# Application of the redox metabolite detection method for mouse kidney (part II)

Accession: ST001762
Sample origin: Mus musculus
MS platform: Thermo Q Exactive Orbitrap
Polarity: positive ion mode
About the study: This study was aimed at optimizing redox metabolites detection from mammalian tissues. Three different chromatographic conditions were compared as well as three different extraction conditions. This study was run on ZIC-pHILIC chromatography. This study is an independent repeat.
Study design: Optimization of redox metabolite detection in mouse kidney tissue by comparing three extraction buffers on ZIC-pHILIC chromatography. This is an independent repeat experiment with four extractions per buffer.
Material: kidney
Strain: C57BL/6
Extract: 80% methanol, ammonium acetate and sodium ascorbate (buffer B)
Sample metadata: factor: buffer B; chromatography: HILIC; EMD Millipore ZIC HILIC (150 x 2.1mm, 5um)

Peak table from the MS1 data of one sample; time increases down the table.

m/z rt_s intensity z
265.180 573 4.6e4 -
127.112 573 4.6e4 -
127.061 573 4.0e4 -
493.091 575 2.2e5 -
384.115 575 1.9e5 -
515.073 575 1.7e5 -
347.102 575 1.4e5 -
326.171 575 1.2e5 -
194.058 575 1.0e5 -
464.047 575 8.1e4 -
285.105 575 7.2e4 -
611.185 575 7.1e4 -
357.283 575 6.9e4 -
703.101 575 6.4e4 -
314.146 575 5.4e4 -
170.118 575 4.8e4 -
227.034 576 1.5e5 -
477.114 576 1.4e5 -
499.095 576 1.0e5 -
297.144 576 8.9e4 -
537.055 576 8.4e4 -
273.155 576 8.2e4 -
371.316 576 7.1e4 -
157.086 576 5.7e4 -
168.123 576 4.0e4 -
363.169 578 2.6e5 -
734.569 578 1.3e5 -
214.006 578 1.0e5 -
207.998 578 8.5e4 -
408.162 578 8.4e4 -
383.041 578 8.3e4 -
289.176 578 8.1e4 -
142.123 578 6.3e4 -
315.158 578 6.2e4 -
369.084 578 6.1e4 -
158.118 578 6.0e4 -
166.108 578 6.0e4 -
117.139 578 5.9e4 -
113.000 578 5.8e4 -
175.071 579 3.8e5 -
